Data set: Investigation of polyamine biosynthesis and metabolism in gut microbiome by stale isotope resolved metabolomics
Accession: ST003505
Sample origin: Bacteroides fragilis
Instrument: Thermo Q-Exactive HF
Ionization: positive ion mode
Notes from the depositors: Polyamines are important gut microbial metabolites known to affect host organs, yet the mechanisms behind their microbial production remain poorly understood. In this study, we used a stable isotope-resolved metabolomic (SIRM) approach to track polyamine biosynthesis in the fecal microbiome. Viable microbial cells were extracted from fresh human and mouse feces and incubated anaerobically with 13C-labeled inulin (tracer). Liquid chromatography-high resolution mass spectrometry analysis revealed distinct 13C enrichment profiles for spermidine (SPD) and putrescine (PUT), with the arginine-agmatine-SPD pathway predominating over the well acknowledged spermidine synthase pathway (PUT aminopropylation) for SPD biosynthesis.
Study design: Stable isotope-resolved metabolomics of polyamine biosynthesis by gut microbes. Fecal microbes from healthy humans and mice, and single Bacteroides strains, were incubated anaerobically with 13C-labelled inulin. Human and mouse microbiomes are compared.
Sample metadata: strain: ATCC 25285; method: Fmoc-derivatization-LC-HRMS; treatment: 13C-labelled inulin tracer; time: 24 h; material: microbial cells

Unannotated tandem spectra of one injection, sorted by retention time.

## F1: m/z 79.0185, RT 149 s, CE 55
data <- data.frame(peak_mz = c(79.0185, 76.5158, 67.5106, 60.9873, 58.5054, 56.9656),
  I = c(5.5, 15.1, 21.4, 14.0, 4.1, 100.0))

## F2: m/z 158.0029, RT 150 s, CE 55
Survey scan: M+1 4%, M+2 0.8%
data <- data.frame(peak_mz = c(148.0185, 130.0083, 125.0028, 120.0239, 106.9924, 97.0082, 78.9977),
  I = c(3.7, 4.6, 54.9, 6.5, 38.6, 100.0, 35.4))

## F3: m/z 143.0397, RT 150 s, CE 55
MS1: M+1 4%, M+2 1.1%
data <- data.frame(peak_mz = c(138.0342, 136.8742, 120.0511, 120.0239, 102.0504, 102.0136, 97.0081, 84.9603, 78.9977, 66.0224, 65.9075, 65.8960, 60.8865, 52.0257),
  I = c(17.9, 10.6, 10.0, 96.3, 9.6, 17.2, 100.0, 16.2, 32.7, 11.2, 9.6, 10.1, 11.7, 10.0))

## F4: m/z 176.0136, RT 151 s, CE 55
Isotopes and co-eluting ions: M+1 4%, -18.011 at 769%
data <- data.frame(peak_mz = c(176.0133, 171.0263, 166.0657, 166.0292, 148.0550, 148.0187, 139.0182, 130.0081, 125.0028, 120.0239, 106.9924, 97.0082, 78.9977, 56.9656),
  I = c(8.6, 4.7, 7.2, 5.6, 11.8, 12.9, 4.8, 9.2, 81.2, 10.4, 42.0, 100.0, 27.5, 4.7))

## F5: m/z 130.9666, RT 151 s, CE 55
data <- data.frame(peak_mz = c(120.0239, 107.9508, 102.0135, 97.0081, 88.1126, 78.9977, 71.9300, 60.9873),
  I = c(24.6, 3.7, 3.0, 100.0, 3.4, 25.0, 5.9, 6.1))

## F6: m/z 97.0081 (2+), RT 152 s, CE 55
data <- data.frame(peak_mz = c(128.9510, 120.0238, 97.0081, 78.9978, 72.9380, 70.0660, 69.0343, 68.4532, 67.9525, 67.4530, 66.9525, 56.9656, 55.9352, 55.0550),
  I = c(4.6, 6.1, 47.0, 11.0, 9.2, 7.8, 8.8, 17.0, 7.6, 19.3, 10.0, 100.0, 62.0, 4.5))

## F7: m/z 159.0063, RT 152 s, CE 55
data <- data.frame(peak_mz = c(148.0186, 130.0081, 125.0028, 120.0239, 106.9924, 97.0081, 78.9977, 55.9352),
  I = c(5.6, 6.1, 47.6, 12.1, 29.7, 100.0, 24.4, 5.9))

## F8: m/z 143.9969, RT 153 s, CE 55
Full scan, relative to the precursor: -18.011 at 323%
data <- data.frame(peak_mz = c(138.8391, 138.0343, 134.8697, 123.0476, 121.9665, 120.0240, 97.0082, 84.9602, 78.9977, 62.9299, 50.9059),
  I = c(14.4, 26.6, 15.1, 16.3, 83.8, 96.2, 100.0, 65.2, 26.8, 53.3, 16.7))

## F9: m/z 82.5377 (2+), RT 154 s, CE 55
data <- data.frame(peak_mz = c(118.0351, 100.0249, 91.5428, 82.5378, 80.0351, 76.5158, 72.0286, 71.5299, 71.0298, 67.5106, 62.0246, 56.9656, 56.0503, 55.0551),
  I = c(4.9, 17.2, 5.1, 22.5, 28.8, 3.6, 9.8, 8.9, 100.0, 5.7, 7.9, 26.5, 4.5, 10.6))

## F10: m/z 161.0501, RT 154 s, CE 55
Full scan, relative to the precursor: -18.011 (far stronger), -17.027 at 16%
data <- data.frame(peak_mz = c(161.0503, 151.0546, 151.0008, 138.0343, 137.9869, 120.0239, 115.9705, 114.9712, 105.0703, 97.0081, 91.0549, 84.9603, 78.9978, 56.9656),
  I = c(14.8, 6.4, 4.1, 100.0, 4.6, 16.4, 4.1, 8.1, 4.3, 51.1, 4.0, 6.0, 13.0, 4.4))

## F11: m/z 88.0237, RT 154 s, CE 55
data <- data.frame(peak_mz = c(88.0221, 71.0133, 70.0658),
  I = c(85.9, 100.0, 90.3))

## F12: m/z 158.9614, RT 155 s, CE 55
data <- data.frame(peak_mz = c(148.0187, 130.0082, 125.0028, 120.0239, 106.9924, 97.0081, 78.9977, 55.9352),
  I = c(3.7, 4.1, 45.1, 7.7, 35.0, 100.0, 37.6, 4.2))

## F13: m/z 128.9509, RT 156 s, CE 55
data <- data.frame(peak_mz = c(120.0239, 102.0135, 97.0081, 78.9977, 60.9872),
  I = c(26.2, 3.1, 100.0, 19.4, 3.4))

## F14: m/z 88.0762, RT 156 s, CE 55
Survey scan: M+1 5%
data <- data.frame(peak_mz = c(88.0763, 70.0659),
  I = c(100.0, 0.9))

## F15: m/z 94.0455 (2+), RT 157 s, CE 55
data <- data.frame(peak_mz = c(150.9660, 148.9691, 130.9584, 123.9551, 121.9583, 104.9083, 102.0393, 100.4873, 91.4819, 91.0549, 91.0018, 90.5314, 82.4769, 67.0550),
  I = c(39.9, 100.0, 60.2, 32.6, 57.2, 60.6, 25.3, 46.2, 42.5, 46.1, 62.0, 56.4, 46.6, 86.1))

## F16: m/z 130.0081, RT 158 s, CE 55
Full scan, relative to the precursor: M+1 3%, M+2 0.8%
data <- data.frame(peak_mz = c(120.0239, 102.0135, 97.0081, 78.9977, 60.9873),
  I = c(23.0, 3.6, 100.0, 27.3, 8.8))

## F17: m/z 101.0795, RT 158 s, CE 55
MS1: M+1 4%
data <- data.frame(peak_mz = c(101.0795, 97.0081, 78.9977, 69.0343, 60.9873, 58.0296),
  I = c(23.2, 100.0, 31.8, 6.1, 11.6, 12.8))

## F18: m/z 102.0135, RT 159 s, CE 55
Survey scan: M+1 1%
data <- data.frame(peak_mz = c(97.0081, 78.9977, 60.9873),
  I = c(100.0, 33.9, 11.8))

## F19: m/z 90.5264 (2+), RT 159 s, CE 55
data <- data.frame(peak_mz = c(131.9745, 116.9723, 115.9648, 113.9641, 107.4765, 87.0048, 76.5159, 72.9380, 71.9301, 71.2687, 68.9529, 67.5107, 65.0394, 56.9657),
  I = c(12.9, 5.2, 11.0, 43.2, 5.7, 17.8, 8.6, 13.3, 6.2, 5.5, 100.0, 9.3, 8.1, 37.8))

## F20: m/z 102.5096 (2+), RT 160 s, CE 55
data <- data.frame(peak_mz = c(120.0239, 97.0081, 78.9977, 60.9873),
  I = c(18.3, 100.0, 30.6, 9.1))

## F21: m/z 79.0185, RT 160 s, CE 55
data <- data.frame(peak_mz = c(79.0186, 76.5158, 67.5107, 60.9873, 58.5054, 56.9656),
  I = c(6.0, 13.8, 15.1, 13.8, 4.7, 100.0))

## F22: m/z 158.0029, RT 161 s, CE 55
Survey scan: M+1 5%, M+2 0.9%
data <- data.frame(peak_mz = c(148.0185, 130.0083, 125.0028, 120.0239, 106.9924, 97.0081, 78.9977, 60.9873),
  I = c(3.7, 3.8, 55.8, 6.9, 40.4, 100.0, 35.8, 3.1))

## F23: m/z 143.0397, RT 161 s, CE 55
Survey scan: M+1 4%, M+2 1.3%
data <- data.frame(peak_mz = c(138.0343, 120.0239, 113.9643, 97.0082, 90.8713, 84.9604, 78.9978, 72.0404, 63.0928, 63.0256, 60.9873, 59.9929),
  I = c(34.7, 100.0, 12.1, 83.6, 8.9, 13.2, 39.2, 8.6, 9.3, 8.5, 16.3, 8.2))

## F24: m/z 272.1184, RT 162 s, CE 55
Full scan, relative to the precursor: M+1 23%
data <- data.frame(peak_mz = c(249.1029, 244.9489, 231.0924, 229.0766, 228.9539, 216.9539, 203.0974, 188.0868, 186.0711, 176.0863, 160.0551, 155.9001, 147.0346, 84.9603),
  I = c(100.0, 48.1, 85.8, 59.7, 39.2, 39.7, 40.2, 36.9, 27.7, 30.4, 48.3, 33.3, 40.1, 27.2))

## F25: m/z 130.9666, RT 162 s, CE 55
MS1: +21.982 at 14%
data <- data.frame(peak_mz = c(120.0239, 107.9510, 97.0081, 78.9977, 71.9300, 60.9872),
  I = c(23.8, 3.5, 100.0, 25.0, 3.5, 6.9))

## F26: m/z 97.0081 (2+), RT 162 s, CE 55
data <- data.frame(peak_mz = c(120.0239, 97.0082, 79.0550, 78.9976, 72.9379, 70.0659, 69.0344, 68.4532, 67.9525, 67.4532, 66.9525, 56.9656, 56.9431, 55.9352),
  I = c(6.1, 50.7, 4.3, 5.2, 8.8, 6.9, 6.2, 16.3, 14.1, 9.9, 5.5, 100.0, 4.7, 45.6))

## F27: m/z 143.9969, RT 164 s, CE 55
data <- data.frame(peak_mz = c(139.0178, 121.9666, 120.0238, 119.0782, 116.9717, 97.0082, 91.0046, 88.0772, 84.9603, 78.9977, 74.0297, 72.0267, 71.0095, 62.9299),
  I = c(17.3, 56.1, 90.3, 17.2, 30.5, 100.0, 16.6, 15.7, 63.4, 22.5, 17.4, 16.9, 21.7, 51.7))

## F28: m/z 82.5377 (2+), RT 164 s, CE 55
data <- data.frame(peak_mz = c(123.0407, 118.0353, 100.0249, 82.5378, 80.0351, 72.0286, 71.5300, 71.0299, 67.5107, 62.0248, 59.5220, 56.9657, 56.0503, 55.0551),
  I = c(5.0, 5.4, 27.2, 25.8, 30.3, 11.9, 10.0, 100.0, 7.4, 5.2, 5.8, 35.2, 5.7, 10.8))

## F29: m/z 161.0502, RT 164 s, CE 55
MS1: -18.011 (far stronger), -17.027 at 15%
data <- data.frame(peak_mz = c(161.0504, 151.0546, 151.0007, 138.0343, 137.9873, 120.0239, 114.9711, 105.0704, 97.0081, 91.0549, 84.9604, 78.9977, 78.9504, 56.9656),
  I = c(10.2, 7.5, 4.3, 100.0, 4.2, 13.0, 8.4, 3.6, 45.6, 3.5, 5.7, 9.8, 3.1, 5.1))

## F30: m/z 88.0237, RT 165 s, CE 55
data <- data.frame(peak_mz = c(70.0659, 67.4530),
  I = c(75.0, 100.0))

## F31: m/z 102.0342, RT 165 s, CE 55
data <- data.frame(peak_mz = c(97.0081, 78.9977, 60.9873),
  I = c(100.0, 27.1, 10.3))

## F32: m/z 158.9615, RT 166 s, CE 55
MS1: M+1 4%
data <- data.frame(peak_mz = c(148.0186, 130.0082, 125.0028, 120.0239, 106.9924, 97.0081, 78.9977, 72.9379, 55.9352),
  I = c(3.7, 4.1, 53.2, 6.9, 36.0, 100.0, 37.8, 3.2, 5.0))

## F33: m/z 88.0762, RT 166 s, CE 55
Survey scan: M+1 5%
data <- data.frame(peak_mz = c(88.0763, 70.0659, 69.0045),
  I = c(100.0, 1.0, 0.6))

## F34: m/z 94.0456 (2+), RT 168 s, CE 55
data <- data.frame(peak_mz = c(150.9658, 148.9689, 130.9584, 121.9579, 104.9082, 99.5366, 92.0001, 91.4819, 91.0549, 91.0016, 90.5313, 82.4768, 68.2609, 67.0551),
  I = c(49.9, 79.3, 81.9, 66.8, 67.8, 36.6, 49.9, 83.8, 38.4, 92.0, 37.9, 45.2, 36.4, 100.0))

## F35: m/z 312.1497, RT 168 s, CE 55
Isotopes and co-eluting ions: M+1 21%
data <- data.frame(peak_mz = c(289.1341, 271.1238, 269.1073, 253.1132, 245.1079, 243.1285, 225.1177, 208.0328, 199.1025, 179.0856, 160.0550, 158.0394, 132.0238, 84.9603),
  I = c(34.6, 21.0, 24.0, 19.7, 27.4, 24.6, 24.5, 17.5, 17.8, 20.6, 100.0, 25.0, 34.7, 27.2))

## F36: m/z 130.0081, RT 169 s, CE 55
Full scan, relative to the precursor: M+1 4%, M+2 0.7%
data <- data.frame(peak_mz = c(120.0239, 97.0081, 78.9977, 60.9873),
  I = c(23.4, 100.0, 25.4, 7.6))

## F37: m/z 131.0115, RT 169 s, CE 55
data <- data.frame(peak_mz = c(125.9613, 120.0239, 107.9509, 102.0135, 97.0081, 78.9977, 71.9300, 60.9873),
  I = c(4.4, 25.1, 4.8, 3.3, 100.0, 18.4, 5.9, 4.0))

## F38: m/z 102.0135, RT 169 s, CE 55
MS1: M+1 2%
data <- data.frame(peak_mz = c(97.0081, 78.9977, 60.9873),
  I = c(100.0, 31.2, 11.2))

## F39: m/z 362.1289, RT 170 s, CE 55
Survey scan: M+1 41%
data <- data.frame(peak_mz = c(339.1137, 321.1034, 304.8826, 304.8627, 293.1081, 275.0978, 229.9360, 215.0609, 203.9669, 190.9312, 160.0552, 129.0185, 80.9603, 60.9841),
  I = c(100.0, 38.6, 34.8, 28.1, 53.7, 44.2, 17.1, 37.6, 68.7, 15.8, 41.7, 66.7, 16.5, 20.3))

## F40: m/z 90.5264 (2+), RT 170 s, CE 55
data <- data.frame(peak_mz = c(131.9744, 115.9643, 113.9640, 87.0047, 74.2425, 72.9379, 71.9301, 71.2477, 68.9528, 68.4235, 67.5105, 65.7685, 65.0393, 56.9656),
  I = c(17.8, 16.0, 62.5, 21.9, 8.6, 24.4, 13.6, 8.6, 100.0, 8.1, 11.7, 10.7, 8.9, 54.8))

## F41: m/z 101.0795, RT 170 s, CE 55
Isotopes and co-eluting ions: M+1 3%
data <- data.frame(peak_mz = c(101.0795, 97.0081, 78.9977, 69.0342, 60.9873, 58.0296),
  I = c(22.6, 100.0, 31.4, 6.8, 8.9, 12.6))

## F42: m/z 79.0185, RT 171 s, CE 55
data <- data.frame(peak_mz = c(79.0185, 76.5158, 67.5106, 60.9873, 58.5055, 56.9656),
  I = c(7.1, 11.7, 15.6, 13.5, 4.7, 100.0))

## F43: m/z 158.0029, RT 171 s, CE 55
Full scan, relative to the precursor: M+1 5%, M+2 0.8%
data <- data.frame(peak_mz = c(148.0185, 130.0082, 125.0028, 120.0238, 106.9924, 97.0081, 78.9977, 60.9872),
  I = c(3.7, 3.4, 60.1, 6.6, 38.7, 100.0, 38.2, 3.0))

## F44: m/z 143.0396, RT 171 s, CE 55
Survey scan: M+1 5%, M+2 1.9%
data <- data.frame(peak_mz = c(138.0343, 120.0239, 102.0134, 97.0081, 84.9603, 78.9977, 73.9507, 70.9046, 60.9873),
  I = c(26.4, 100.0, 15.3, 86.5, 13.5, 41.0, 7.2, 5.8, 16.3))

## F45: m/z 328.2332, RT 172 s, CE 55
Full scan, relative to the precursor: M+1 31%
data <- data.frame(peak_mz = c(304.9979, 304.8656, 301.0859, 284.9560, 280.0958, 206.0022, 129.0185, 126.0212, 116.0711, 89.0605, 86.0971, 84.9603, 72.0816, 56.9656),
  I = c(33.1, 66.2, 57.1, 70.8, 32.9, 100.0, 69.6, 36.9, 59.9, 36.7, 90.5, 39.1, 37.4, 39.0))

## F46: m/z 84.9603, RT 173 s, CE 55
data <- data.frame(peak_mz = c(84.9604, 71.9526, 56.9656, 56.0503),
  I = c(94.7, 23.2, 100.0, 3.7))

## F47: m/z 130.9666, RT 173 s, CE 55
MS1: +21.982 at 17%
data <- data.frame(peak_mz = c(125.9612, 120.0239, 107.9508, 102.0136, 97.0081, 78.9977, 71.9300, 60.9873),
  I = c(3.3, 22.2, 5.2, 3.4, 100.0, 27.6, 4.6, 8.1))

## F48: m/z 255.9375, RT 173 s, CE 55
data <- data.frame(peak_mz = c(255.9374, 232.9216, 187.9960, 183.0800, 176.0139, 165.0699, 160.9846, 144.0235, 125.0029, 106.9923, 97.0082, 84.9604, 69.0706, 56.9656),
  I = c(16.0, 100.0, 48.7, 13.9, 12.3, 24.3, 25.4, 20.6, 21.2, 19.8, 64.9, 37.6, 11.1, 22.0))

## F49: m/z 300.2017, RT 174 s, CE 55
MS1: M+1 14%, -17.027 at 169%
data <- data.frame(peak_mz = c(272.9430, 258.2563, 244.9489, 226.0127, 216.9656, 160.0186, 89.0603, 84.9603, 71.0958, 55.9942),
  I = c(51.5, 23.0, 100.0, 23.4, 24.3, 27.5, 81.0, 41.0, 25.7, 25.0))

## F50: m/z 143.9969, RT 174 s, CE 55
data <- data.frame(peak_mz = c(138.0344, 121.9666, 120.0238, 112.0907, 110.1075, 98.0608, 97.0083, 87.9780, 84.9604, 78.9976, 71.0628, 62.9299),
  I = c(44.0, 95.2, 87.8, 16.7, 18.4, 18.8, 100.0, 16.9, 57.6, 37.7, 20.8, 45.9))

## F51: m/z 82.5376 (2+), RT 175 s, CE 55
data <- data.frame(peak_mz = c(118.0353, 100.0249, 91.5430, 82.5378, 80.0350, 72.0286, 71.5302, 71.0298, 67.5107, 62.0247, 59.5219, 56.9656, 56.0504, 55.0551),
  I = c(6.0, 23.6, 4.7, 23.6, 30.2, 11.7, 5.8, 100.0, 6.1, 5.6, 7.5, 30.7, 4.8, 10.0))

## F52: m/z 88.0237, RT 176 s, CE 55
data <- data.frame(peak_mz = c(88.0222, 70.0659),
  I = c(73.2, 100.0))

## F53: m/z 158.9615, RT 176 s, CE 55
data <- data.frame(peak_mz = c(130.0081, 125.0028, 120.0239, 106.9924, 97.0081, 78.9977, 55.9352),
  I = c(3.4, 50.8, 7.1, 34.0, 100.0, 33.6, 3.7))

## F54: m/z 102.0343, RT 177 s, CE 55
data <- data.frame(peak_mz = c(97.0081, 78.9977, 60.9873),
  I = c(100.0, 29.2, 9.5))

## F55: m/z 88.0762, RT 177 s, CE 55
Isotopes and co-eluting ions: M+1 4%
data <- data.frame(peak_mz = c(88.0763, 80.9267, 70.0659, 61.0354),
  I = c(100.0, 0.6, 0.6, 0.5))

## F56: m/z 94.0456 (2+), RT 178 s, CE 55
data <- data.frame(peak_mz = c(150.9660, 148.9689, 130.9587, 121.9582, 104.9084, 100.4873, 92.0001, 91.4820, 91.0549, 91.0017, 90.5315, 82.4769, 67.0551, 56.9657),
  I = c(31.1, 100.0, 49.2, 58.2, 48.2, 23.7, 21.9, 41.4, 37.5, 51.2, 51.4, 27.7, 63.1, 30.2))

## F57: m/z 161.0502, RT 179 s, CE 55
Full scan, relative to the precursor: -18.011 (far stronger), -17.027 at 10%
data <- data.frame(peak_mz = c(161.0504, 146.0309, 139.0295, 138.0343, 137.9870, 125.0029, 120.0238, 115.9701, 114.9712, 97.0082, 84.9604, 78.9977, 56.9656),
  I = c(15.1, 3.8, 3.2, 100.0, 3.8, 3.3, 11.0, 4.0, 6.9, 26.9, 6.8, 6.3, 5.6))

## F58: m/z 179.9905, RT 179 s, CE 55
data <- data.frame(peak_mz = c(178.0778, 174.9850, 169.0648, 156.9745, 153.0700, 152.0621, 151.9080, 107.0496, 97.0080),
  I = c(60.2, 100.0, 4.3, 10.4, 74.9, 34.3, 3.1, 4.8, 4.2))

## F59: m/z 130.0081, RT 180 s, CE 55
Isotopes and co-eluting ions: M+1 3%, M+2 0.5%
data <- data.frame(peak_mz = c(120.0239, 97.0081, 78.9977, 60.9873),
  I = c(24.2, 100.0, 26.3, 7.6))

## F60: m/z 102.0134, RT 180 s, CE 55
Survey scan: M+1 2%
data <- data.frame(peak_mz = c(97.0081, 78.9977, 60.9873),
  I = c(100.0, 30.0, 11.7))

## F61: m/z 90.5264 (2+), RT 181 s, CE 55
data <- data.frame(peak_mz = c(133.6143, 131.9746, 115.9646, 113.9640, 97.0099, 87.0047, 72.9379, 72.0817, 71.9301, 70.8748, 68.9529, 67.5107, 65.0394, 56.9656),
  I = c(6.3, 11.8, 13.0, 43.9, 7.1, 21.7, 17.0, 7.1, 10.6, 9.0, 100.0, 20.7, 14.5, 65.8))

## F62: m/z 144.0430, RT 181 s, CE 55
data <- data.frame(peak_mz = c(139.0183, 138.0342, 121.9665, 120.0239, 103.9561, 102.9707, 102.8934, 102.0135, 98.0606, 97.0081, 84.9603, 78.9978, 62.9299, 56.9657),
  I = c(7.0, 22.4, 67.6, 79.1, 8.6, 11.8, 11.2, 8.3, 21.6, 100.0, 50.1, 29.6, 52.1, 8.3))

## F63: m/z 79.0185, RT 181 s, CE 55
data <- data.frame(peak_mz = c(79.0185, 76.5158, 67.5107, 60.9873, 60.0452, 58.5055, 56.9656),
  I = c(5.5, 14.4, 15.7, 10.5, 3.9, 3.6, 100.0))

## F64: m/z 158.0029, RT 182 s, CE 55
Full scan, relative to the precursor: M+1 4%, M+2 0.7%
data <- data.frame(peak_mz = c(148.0186, 130.0082, 125.0028, 120.0240, 106.9924, 97.0081, 78.9977),
  I = c(4.3, 4.5, 60.6, 7.5, 37.3, 100.0, 36.5))

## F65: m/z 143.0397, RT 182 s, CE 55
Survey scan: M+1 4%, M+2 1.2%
data <- data.frame(peak_mz = c(138.0342, 136.1067, 120.0240, 102.0135, 97.0081, 80.9758, 78.9978, 60.9872, 60.9402, 50.0214),
  I = c(26.4, 7.0, 100.0, 10.8, 71.8, 8.0, 37.1, 11.2, 7.9, 7.0))

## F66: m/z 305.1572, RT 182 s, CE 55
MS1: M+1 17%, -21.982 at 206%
data <- data.frame(peak_mz = c(305.1571, 283.0868, 268.8594, 263.1720, 250.0674, 248.2520, 59.9296),
  I = c(89.1, 100.0, 31.5, 33.2, 30.2, 31.6, 29.2))

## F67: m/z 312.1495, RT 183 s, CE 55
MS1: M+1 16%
data <- data.frame(peak_mz = c(289.1339, 271.1231, 269.1078, 245.1076, 243.1284, 225.1180, 209.2211, 199.1021, 179.0857, 160.0550, 158.0393, 150.0339, 132.0237, 84.9604),
  I = c(41.0, 12.2, 18.0, 34.0, 19.6, 19.3, 11.1, 27.7, 17.9, 100.0, 35.9, 13.8, 54.1, 18.9))

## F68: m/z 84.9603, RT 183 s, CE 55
data <- data.frame(peak_mz = c(84.9603, 71.9526, 56.9656, 56.0503),
  I = c(100.0, 24.5, 93.4, 3.2))

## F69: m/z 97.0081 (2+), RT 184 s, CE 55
data <- data.frame(peak_mz = c(128.9509, 97.0081, 79.0549, 78.9976, 72.9376, 70.0658, 69.0342, 68.4531, 67.9524, 67.4530, 66.9523, 56.9656, 56.9430, 55.9352),
  I = c(3.9, 43.2, 4.6, 8.4, 5.6, 7.4, 5.9, 13.9, 11.5, 11.5, 6.6, 100.0, 5.6, 44.5))

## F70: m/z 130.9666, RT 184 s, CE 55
data <- data.frame(peak_mz = c(120.0239, 107.9509, 102.0136, 97.0081, 89.9404, 78.9977, 71.9300, 60.9873),
  I = c(20.9, 3.1, 3.1, 100.0, 3.5, 26.9, 5.3, 7.6))

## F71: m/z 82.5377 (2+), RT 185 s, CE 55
data <- data.frame(peak_mz = c(123.0407, 118.0353, 100.0249, 82.5377, 80.0350, 77.0091, 72.0286, 71.5303, 71.0298, 67.5107, 62.0247, 56.9656, 56.0504, 55.0551),
  I = c(4.6, 5.7, 24.7, 22.3, 28.0, 4.0, 10.1, 5.9, 100.0, 6.5, 5.7, 33.3, 5.2, 8.5))

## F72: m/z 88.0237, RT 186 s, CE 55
data <- data.frame(peak_mz = c(70.0658),
  I = c(100.0))

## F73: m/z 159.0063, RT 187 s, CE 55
data <- data.frame(peak_mz = c(148.0186, 130.0082, 125.0028, 120.0239, 106.9924, 97.0081, 78.9977, 55.9352),
  I = c(5.3, 6.0, 48.0, 12.4, 28.8, 100.0, 24.5, 5.4))

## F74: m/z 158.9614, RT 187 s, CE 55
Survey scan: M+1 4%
data <- data.frame(peak_mz = c(148.0186, 130.0081, 125.0027, 120.0238, 106.9923, 97.0081, 78.9977, 55.9352),
  I = c(5.1, 5.1, 48.8, 10.3, 32.7, 100.0, 30.2, 5.3))

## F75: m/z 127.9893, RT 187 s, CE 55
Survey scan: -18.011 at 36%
data <- data.frame(peak_mz = c(118.0352, 110.0240, 109.0287, 102.8733, 82.0658, 81.0705, 81.0339, 78.9788, 70.9916, 70.9429, 62.9842, 56.9657, 55.9352, 55.0187),
  I = c(64.1, 100.0, 44.9, 29.4, 28.7, 30.6, 35.2, 29.4, 36.9, 35.1, 32.5, 35.3, 57.7, 42.3))

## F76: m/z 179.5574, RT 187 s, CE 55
data <- data.frame(peak_mz = c(174.9851, 156.9745, 151.9081, 107.0495, 56.9656),
  I = c(100.0, 10.9, 3.3, 4.9, 4.2))

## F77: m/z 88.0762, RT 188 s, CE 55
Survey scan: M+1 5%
data <- data.frame(peak_mz = c(88.0763, 70.0658, 57.9444),
  I = c(100.0, 1.0, 0.5))

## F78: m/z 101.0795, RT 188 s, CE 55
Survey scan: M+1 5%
data <- data.frame(peak_mz = c(101.0795, 97.0081, 78.9977, 69.0342, 60.9873, 58.0296),
  I = c(22.1, 100.0, 31.6, 6.9, 10.3, 12.4))

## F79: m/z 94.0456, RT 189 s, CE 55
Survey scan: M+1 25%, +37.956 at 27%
data <- data.frame(peak_mz = c(92.0003, 91.0548, 91.0019, 80.9321, 67.0550, 53.0394),
  I = c(27.6, 26.7, 41.8, 30.8, 100.0, 23.3))

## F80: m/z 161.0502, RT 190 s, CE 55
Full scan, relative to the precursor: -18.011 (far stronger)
data <- data.frame(peak_mz = c(161.0504, 138.0343, 137.9867, 120.0240, 114.9713, 97.0082, 84.9604, 78.9977),
  I = c(11.2, 100.0, 3.2, 8.7, 5.3, 19.3, 5.1, 6.3))

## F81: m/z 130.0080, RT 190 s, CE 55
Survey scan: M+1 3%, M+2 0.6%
data <- data.frame(peak_mz = c(120.0240, 102.0135, 97.0082, 78.9977, 60.9873),
  I = c(23.6, 3.2, 100.0, 26.7, 7.0))

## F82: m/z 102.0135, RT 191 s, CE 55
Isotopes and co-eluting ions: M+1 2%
data <- data.frame(peak_mz = c(97.0081, 78.9977, 60.9873),
  I = c(100.0, 31.1, 9.7))

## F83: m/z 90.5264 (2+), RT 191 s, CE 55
data <- data.frame(peak_mz = c(156.0226, 131.9743, 115.9645, 113.9640, 88.0237, 87.0045, 77.4656, 72.9378, 71.9300, 71.2708, 68.9528, 65.0394, 63.1255, 56.9656),
  I = c(5.8, 13.1, 18.0, 48.8, 6.1, 16.1, 6.0, 19.2, 6.1, 5.6, 100.0, 7.3, 5.2, 45.0))

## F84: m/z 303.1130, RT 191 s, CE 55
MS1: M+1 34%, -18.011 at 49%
data <- data.frame(peak_mz = c(275.0708, 257.1083, 239.0975, 217.0583, 217.0455, 206.9112, 206.9016, 188.0504, 160.0549),
  I = c(72.7, 58.4, 65.0, 44.7, 52.1, 62.2, 100.0, 55.2, 64.1))

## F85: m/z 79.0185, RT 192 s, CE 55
data <- data.frame(peak_mz = c(79.0185, 76.5158, 67.5106, 60.9873, 58.5054, 56.9656),
  I = c(6.0, 14.4, 16.3, 9.4, 6.6, 100.0))

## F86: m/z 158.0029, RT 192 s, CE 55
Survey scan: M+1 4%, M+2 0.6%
data <- data.frame(peak_mz = c(148.0187, 130.0083, 125.0028, 120.0239, 106.9924, 97.0081, 78.9977, 60.9873),
  I = c(3.7, 4.2, 56.1, 7.2, 39.5, 100.0, 37.9, 3.4))

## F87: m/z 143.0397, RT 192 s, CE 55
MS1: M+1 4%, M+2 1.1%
data <- data.frame(peak_mz = c(138.0343, 127.8934, 120.0239, 102.0135, 101.0718, 97.0081, 84.9603, 78.9977, 60.9872),
  I = c(22.8, 7.8, 91.7, 16.1, 7.9, 100.0, 10.2, 30.0, 9.9))

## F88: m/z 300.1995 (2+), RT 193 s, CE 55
data <- data.frame(peak_mz = c(272.9435, 244.9487, 216.1232, 206.1149, 202.1076, 159.0655, 145.0499, 143.0943, 130.0654, 123.1171, 114.5657, 99.0447, 85.0656, 81.0706),
  I = c(71.9, 100.0, 48.5, 64.4, 83.9, 42.9, 53.1, 52.8, 45.3, 45.8, 55.2, 52.4, 51.4, 57.5))

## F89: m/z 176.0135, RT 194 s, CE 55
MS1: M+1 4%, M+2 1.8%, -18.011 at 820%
data <- data.frame(peak_mz = c(176.0135, 171.0264, 166.0657, 166.0295, 148.0549, 148.0188, 138.0342, 130.0081, 125.0028, 120.0240, 106.9924, 97.0081, 78.9977, 56.9656),
  I = c(5.7, 4.6, 6.7, 5.1, 10.1, 16.7, 7.9, 9.5, 77.1, 14.2, 53.1, 100.0, 23.2, 8.8))

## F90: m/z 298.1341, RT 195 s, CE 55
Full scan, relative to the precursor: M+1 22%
data <- data.frame(peak_mz = c(298.1345, 275.1184, 257.1084, 229.1129, 211.1023, 188.0496, 183.0711, 178.0652, 160.0550, 160.0190, 158.0393, 132.0237, 84.9603, 70.0659),
  I = c(7.0, 40.1, 23.4, 39.9, 10.1, 5.3, 9.0, 5.3, 100.0, 6.1, 30.3, 6.6, 10.9, 5.6))

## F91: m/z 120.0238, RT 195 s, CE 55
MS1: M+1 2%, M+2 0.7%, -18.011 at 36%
data <- data.frame(peak_mz = c(120.0239, 103.0547, 97.0082, 95.0498, 91.0548, 80.9077, 78.9977),
  I = c(70.0, 86.8, 100.0, 28.4, 45.1, 26.4, 49.6))
